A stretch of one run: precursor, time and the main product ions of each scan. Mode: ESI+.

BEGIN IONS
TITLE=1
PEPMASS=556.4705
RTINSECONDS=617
121.1030 12
223.0644 13
264.2718 20
276.2304 374
277.2340 79
303.2293 14
331.2242 84
333.2412 14
553.3463 13
556.4695 999
END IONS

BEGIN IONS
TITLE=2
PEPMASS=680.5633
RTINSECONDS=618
121.0643 552
133.1005 79
138.0932 456
139.0930 73
145.1007 92
161.1347 209
216.9216 113
255.2087 365
256.2128 129
299.1411 104
319.2257 86
331.2113 77
367.3683 92
398.3145 70
400.3203 999
401.3249 350
402.3354 416
403.3362 322
613.4835 215
614.4836 143
615.4954 308
616.4978 139
641.1883 262
642.1937 115
662.5801 110
663.5995 78
677.5177 221
678.4410 84
678.5016 134
678.5693 141
END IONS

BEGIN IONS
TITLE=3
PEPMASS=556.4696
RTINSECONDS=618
168.8936 27
216.9211 32
252.9878 25
263.1659 32
264.2730 30
271.1683 31
276.2317 337
277.2330 68
299.0627 26
304.2614 55
327.2273 29
331.2240 313
332.2260 85
553.4193 34
556.4685 999
END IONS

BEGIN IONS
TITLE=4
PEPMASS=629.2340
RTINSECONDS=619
86.0959 41
103.1225 24
261.1473 21
327.2274 33
331.1039 999
332.1076 176
332.2305 34
333.1117 27
335.2145 30
343.1028 348
344.1065 95
344.2543 69
345.2564 25
346.2796 39
347.1925 54
348.2862 34
348.3263 64
350.3447 35
355.0686 26
363.3362 74
364.3497 20
365.3537 298
366.3577 59
367.3698 119
368.3709 21
376.3365 61
563.4639 23
625.4892 27
626.3994 38
626.4841 223
627.4868 152
627.5879 89
629.2321 62
END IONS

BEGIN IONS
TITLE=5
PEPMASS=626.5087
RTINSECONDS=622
216.9299 21
261.1428 22
299.1166 23
331.1038 803
331.2275 23
332.1046 104
343.1017 236
344.2567 999
345.2603 250
346.2710 28
348.3239 20
365.3542 77
541.0052 41
623.0322 381
623.4641 47
623.5452 54
624.0339 140
624.4684 26
624.5447 23
624.6256 20
END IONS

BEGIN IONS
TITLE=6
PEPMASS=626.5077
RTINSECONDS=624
331.1045 916
332.1049 80
343.1042 329
344.1028 40
344.2563 999
345.2599 221
346.2611 31
365.3496 29
367.3625 29
394.9777 21
541.0123 40
623.0344 457
623.4617 32
624.0330 155
624.4801 33
624.5479 25
END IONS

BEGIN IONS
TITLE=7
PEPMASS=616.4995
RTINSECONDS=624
317.2095 665
318.2129 173
319.2217 62
331.2242 29
333.2387 44
335.2588 73
357.2782 102
358.2806 34
540.0038 35
613.4792 999
614.4822 536
616.4972 174
END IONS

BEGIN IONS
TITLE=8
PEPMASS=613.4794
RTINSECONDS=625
317.2094 652
318.2133 152
319.2230 37
329.2072 16
331.2251 160
332.2283 39
333.2412 29
335.2571 23
357.2782 60
358.2805 15
611.4638 254
611.5487 35
613.4794 999
END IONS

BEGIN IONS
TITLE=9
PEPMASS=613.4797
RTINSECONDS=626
317.2091 693
318.2131 138
319.2227 63
320.2274 15
331.2239 62
332.2283 14
333.2387 19
335.2568 18
611.4635 102
611.5485 149
613.4797 999
END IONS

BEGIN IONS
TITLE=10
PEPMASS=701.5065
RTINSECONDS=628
327.2272 25
417.3170 34
419.2535 999
420.2597 208
421.2581 27
645.3699 42
699.5144 25
701.5074 195
END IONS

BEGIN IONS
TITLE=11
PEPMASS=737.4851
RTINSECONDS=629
80.9490 49
226.9545 23
327.2255 74
397.2731 173
398.2783 33
419.2540 999
420.2560 266
421.2615 48
460.2804 105
567.4332 44
605.4548 40
615.4976 42
679.5252 253
680.5350 104
681.5230 22
701.5086 633
702.5117 286
703.5128 94
735.7612 23
737.4937 64
END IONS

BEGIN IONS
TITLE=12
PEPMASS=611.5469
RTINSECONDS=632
89.1069 6
121.1029 6
165.1646 6
209.1127 12
249.1441 7
279.2306 16
294.2416 6
302.2413 6
304.2572 6
317.2084 106
318.2155 21
319.1702 8
319.2250 282
320.2288 19
321.2355 26
329.2084 93
330.2093 9
331.2250 82
332.2296 19
333.2415 132
334.2456 21
334.3112 57
335.2574 12
335.3303 6
336.3260 54
337.3253 7
351.3371 63
352.3438 12
353.3539 92
354.3598 7
608.5021 23
609.4484 12
609.5055 15
611.5488 999
END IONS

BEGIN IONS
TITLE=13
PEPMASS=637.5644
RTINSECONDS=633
353.2084 7
357.2783 5
635.4647 14
637.5640 999
END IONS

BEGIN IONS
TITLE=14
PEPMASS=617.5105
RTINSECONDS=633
72.0813 31
209.1152 40
319.2254 248
320.2297 56
321.2398 186
322.2433 41
323.2570 104
333.2405 212
334.2445 53
334.3116 275
335.3127 69
336.3265 352
337.2136 29
337.3303 78
351.3369 377
352.3415 96
353.3525 388
354.3553 106
477.9941 22
540.0031 42
614.4808 66
615.4952 999
615.5802 145
617.5093 694
END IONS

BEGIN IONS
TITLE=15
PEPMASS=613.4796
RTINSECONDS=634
72.0811 66
89.1084 23
209.1151 96
279.2311 25
317.2093 110
317.2446 21
318.2086 21
319.2251 759
320.2291 140
321.2395 460
322.2439 54
323.2558 155
329.2084 58
331.2232 140
332.2248 28
333.2409 505
333.3291 30
334.2433 97
334.3116 720
335.3166 165
336.3264 865
337.2144 60
337.3300 173
351.3372 999
352.3412 155
353.3526 919
354.3559 188
355.3624 29
491.4110 22
611.4647 195
611.5493 467
613.4791 453
END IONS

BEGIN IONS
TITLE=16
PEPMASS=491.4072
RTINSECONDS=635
90.9773 6
187.0359 5
195.1363 31
291.2326 17
319.2615 101
320.2675 19
491.4069 999
END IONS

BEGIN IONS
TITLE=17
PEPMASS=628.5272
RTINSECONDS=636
331.1032 258
332.1039 38
343.1045 94
344.1046 19
348.2876 599
349.2913 132
350.2953 20
376.3302 14
560.5032 32
561.5056 35
625.3936 25
625.4795 34
625.5646 495
626.3947 22
626.4960 23
626.5645 258
628.5259 999
END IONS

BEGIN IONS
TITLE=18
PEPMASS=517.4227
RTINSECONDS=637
252.2693 96
264.2709 511
265.2754 103
282.2804 122
291.2353 71
319.2629 56
515.3436 75
517.4225 999
END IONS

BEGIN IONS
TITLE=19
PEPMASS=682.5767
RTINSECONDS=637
121.0654 312
122.0686 27
138.0919 248
139.0938 28
402.3364 999
403.3397 324
404.3132 38
404.3430 47
617.5131 66
618.5154 22
680.5945 46
END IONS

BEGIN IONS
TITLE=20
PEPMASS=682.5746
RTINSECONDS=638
121.0651 400
122.0687 39
138.0918 312
139.0941 43
255.2138 22
402.3364 999
403.3405 342
404.3163 55
615.4893 20
617.5084 65
680.5965 82
END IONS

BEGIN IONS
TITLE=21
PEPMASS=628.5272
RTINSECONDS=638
86.0967 25
331.1042 286
332.1054 49
343.1027 92
348.2870 173
348.3247 28
349.2121 22
349.2920 49
350.3421 41
365.3514 117
366.3578 24
367.3681 139
368.3693 32
625.3923 39
625.4767 47
625.5632 999
626.5674 472
628.5264 297
END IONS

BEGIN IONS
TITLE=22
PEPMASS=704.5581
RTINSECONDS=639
216.9246 30
313.2106 25
355.0708 37
419.2513 39
424.3210 615
425.3211 231
426.2937 42
426.3279 36
428.3044 25
586.5107 33
639.5248 80
651.5786 26
701.5325 50
702.5486 34
704.5572 999
END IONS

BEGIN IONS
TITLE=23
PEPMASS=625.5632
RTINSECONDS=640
86.0968 158
103.1243 36
290.9256 21
331.1025 290
331.9544 30
332.1058 51
343.1023 104
346.2727 44
348.2885 92
348.3260 138
349.2901 21
349.3256 22
350.3419 190
351.3444 24
351.9621 27
365.3525 789
366.3589 135
367.3682 802
368.3719 98
393.9706 50
395.9659 20
415.9739 21
455.9870 35
475.9933 61
477.9904 84
540.0056 189
541.0140 35
558.0171 46
622.0270 981
622.5161 151
623.0298 393
623.5229 62
624.0339 66
625.5627 999
END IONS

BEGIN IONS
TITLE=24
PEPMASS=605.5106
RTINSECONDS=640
86.0959 44
263.2429 13
265.2467 13
306.2778 14
307.2232 101
307.2634 22
309.2407 196
310.2494 26
321.2384 26
322.3125 22
323.1944 37
323.2551 180
324.2577 43
324.2906 38
324.3276 49
325.2142 13
325.2943 17
326.3036 68
327.2244 19
327.3048 24
339.3371 31
341.3527 145
342.3526 47
346.2645 23
348.3310 34
349.3253 16
350.3389 16
365.3549 187
366.3543 52
367.3665 34
602.5149 62
603.4941 277
603.5813 111
605.5106 999
END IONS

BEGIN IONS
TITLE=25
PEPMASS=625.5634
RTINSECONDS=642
86.0971 119
103.1225 32
289.9417 26
320.2953 43
331.1024 254
331.9554 21
342.2757 49
343.1046 97
346.2724 76
348.2869 34
348.3284 105
350.3426 145
365.3526 479
366.3572 46
367.3690 474
368.3748 64
413.9772 38
415.9715 30
455.9864 38
475.9942 49
477.9910 43
540.0057 95
558.0168 45
622.0278 640
622.5159 999
623.0314 260
623.5202 603
624.0357 40
625.5644 270
END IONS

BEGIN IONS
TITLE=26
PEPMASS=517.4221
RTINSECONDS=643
111.1166 19
223.1666 19
264.2722 27
317.2437 153
318.2450 45
515.3535 40
517.4220 999
END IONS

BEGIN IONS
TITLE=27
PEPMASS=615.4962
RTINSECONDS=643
105.0711 11
216.9198 13
317.2090 16
319.2246 263
320.2287 58
320.2952 16
321.2432 58
331.2244 264
332.2287 79
333.2417 269
334.2412 47
334.3147 15
335.2552 55
336.2561 16
336.3305 20
338.3051 14
340.3206 15
351.3359 40
352.3435 13
353.3535 33
558.4806 12
612.4509 14
612.4879 13
612.5485 16
613.4788 517
613.5626 228
615.4954 999
END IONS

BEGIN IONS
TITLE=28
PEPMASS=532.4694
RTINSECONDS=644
276.2309 32
282.2785 42
304.2609 539
305.2651 107
532.4686 999
END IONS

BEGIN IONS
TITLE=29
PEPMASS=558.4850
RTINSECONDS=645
158.9639 10
273.1801 20
276.2293 140
277.2349 34
282.2800 9
304.2601 257
305.2651 60
327.2274 22
328.2285 7
555.4371 14
556.4404 9
558.4846 999
END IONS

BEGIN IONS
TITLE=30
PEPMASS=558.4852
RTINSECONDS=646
273.1804 29
274.1825 9
276.2303 148
277.2311 34
278.2392 8
282.2816 8
304.2615 308
305.2640 59
306.2665 10
327.2257 55
328.2336 13
555.4327 22
556.4366 11
558.4843 999
END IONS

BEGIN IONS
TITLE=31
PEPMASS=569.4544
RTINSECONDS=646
226.9541 34
273.1844 96
284.2959 46
289.2099 51
291.2287 56
301.2121 65
567.2501 35
567.2966 33
569.4540 999
END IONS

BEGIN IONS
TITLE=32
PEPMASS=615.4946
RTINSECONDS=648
273.1815 33
299.1954 34
319.2243 528
320.2280 105
321.2348 15
327.2275 105
328.2294 16
331.2246 296
332.2283 51
333.2398 59
334.2475 15
335.2553 38
339.2269 22
555.4355 58
556.4397 20
558.4912 11
581.4499 30
613.3345 11
613.4785 512
613.5583 42
615.4941 999
END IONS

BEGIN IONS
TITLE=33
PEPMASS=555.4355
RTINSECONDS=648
117.9567 22
223.0638 36
273.1812 604
274.1865 117
276.1944 21
276.2296 227
277.2351 35
278.2798 37
299.1941 31
301.2137 25
303.2502 22
304.2608 271
305.2650 42
327.2267 999
328.2318 124
552.6337 39
555.4338 478
END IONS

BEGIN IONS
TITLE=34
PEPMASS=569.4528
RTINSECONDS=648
289.2277 42
291.2320 41
301.2145 54
311.3153 37
569.4514 999
END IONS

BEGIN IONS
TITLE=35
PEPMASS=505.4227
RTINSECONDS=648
305.2451 57
319.2621 93
320.2589 47
502.3470 53
503.3173 105
505.4200 999
END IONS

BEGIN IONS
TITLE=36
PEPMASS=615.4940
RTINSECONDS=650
273.1852 23
299.1992 23
319.2251 406
320.2295 81
321.2397 210
322.2407 42
323.2238 24
327.2251 86
331.2259 417
332.2263 124
333.2384 72
334.2420 24
334.2730 21
335.2570 95
336.2542 30
348.2885 18
555.4352 30
558.4830 36
581.4494 49
582.4566 18
613.4784 869
613.5632 182
615.4943 999
END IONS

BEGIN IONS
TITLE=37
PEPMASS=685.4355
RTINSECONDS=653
619.5287 12
685.4349 999
END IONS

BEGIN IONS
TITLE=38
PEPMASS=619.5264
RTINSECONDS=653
319.2603 12
321.2406 165
322.2441 27
323.2563 292
324.2598 68
325.2639 7
337.1690 7
540.0054 16
616.4994 6
617.5103 279
619.5263 999
END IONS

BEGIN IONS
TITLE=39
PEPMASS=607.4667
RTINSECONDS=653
325.2113 999
326.2154 233
327.2280 956
328.2310 217
605.4030 23
605.5175 21
607.4672 785
END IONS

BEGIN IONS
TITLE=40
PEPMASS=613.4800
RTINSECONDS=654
109.1018 26
135.1182 25
163.1496 31
167.1419 24
181.1600 27
213.1840 23
247.2430 109
265.2528 114
283.2629 29
297.2802 57
299.2631 31
319.2236 39
321.2407 999
322.2441 92
323.2555 173
331.2246 146
332.2281 35
333.2426 78
610.5182 44
611.5159 42
613.4791 299
END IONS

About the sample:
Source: Homo sapiens
Acquired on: maXis
Preparation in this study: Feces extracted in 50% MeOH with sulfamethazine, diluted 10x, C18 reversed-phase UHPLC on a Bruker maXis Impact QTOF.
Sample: material: feces; extract: 50% methanol; treatment: no buffer; method: C18 RP-UHPLC, Bruker maXis Impact; clinical group: HIV infection with opioid and methamphetamine addiction
Data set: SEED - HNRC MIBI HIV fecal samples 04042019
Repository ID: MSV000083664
